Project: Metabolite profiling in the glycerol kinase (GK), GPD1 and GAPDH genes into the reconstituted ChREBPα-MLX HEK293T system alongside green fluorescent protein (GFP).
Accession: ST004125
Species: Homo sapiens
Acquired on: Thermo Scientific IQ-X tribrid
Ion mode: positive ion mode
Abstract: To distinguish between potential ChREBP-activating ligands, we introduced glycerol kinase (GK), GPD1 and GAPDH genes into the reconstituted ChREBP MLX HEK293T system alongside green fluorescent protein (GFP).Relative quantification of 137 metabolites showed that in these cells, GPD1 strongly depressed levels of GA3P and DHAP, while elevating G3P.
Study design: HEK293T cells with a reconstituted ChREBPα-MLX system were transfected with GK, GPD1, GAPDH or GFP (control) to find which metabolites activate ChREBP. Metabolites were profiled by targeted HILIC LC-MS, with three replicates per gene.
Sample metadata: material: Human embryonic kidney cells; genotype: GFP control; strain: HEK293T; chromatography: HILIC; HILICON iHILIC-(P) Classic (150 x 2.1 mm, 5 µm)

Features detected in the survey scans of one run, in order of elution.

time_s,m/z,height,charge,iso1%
328,601.335,9.8e4,-,-
328,241.080,7.9e4,-,-
328,191.103,7.6e4,-,-
328,732.554,6.5e4,-,-
328,131.118,6.3e4,-,-
328,105.052,6.3e4,-,-
328,120.102,5.8e4,-,-
328,400.245,5.8e4,-,-
328,306.265,5.5e4,-,-
328,394.129,5.2e4,-,-
328,229.097,5.0e4,-,-
328,226.144,4.9e4,-,-
328,128.107,4.4e4,-,-
328,260.186,4.2e4,-,-
328,113.071,4.1e4,-,-
329,227.043,6.2e5,-,-
329,96.922,3.6e5,-,-
329,80.948,3.4e5,-,-
329,102.128,2.7e5,-,-
329,234.078,2.6e5,1,10
329,99.055,2.1e5,-,-
329,244.080,1.6e5,-,-
329,115.070,1.2e5,-,-
329,279.094,1.2e5,-,-
329,217.069,9.1e4,-,-
329,252.124,7.9e4,-,-
329,173.129,7.1e4,-,-
329,195.123,6.2e4,-,-
329,237.124,6.1e4,-,-
329,123.079,6.0e4,-,-
329,166.098,5.9e4,-,-
329,88.022,5.2e4,-,-
329,182.118,4.9e4,-,-
329,186.149,4.6e4,-,-
329,200.128,4.1e4,-,-
329,185.092,4.1e4,-,-
329,137.065,3.9e4,-,-
329,155.155,3.6e4,-,-
329,662.062,3.6e4,-,-
331,168.066,2.6e5,1,8
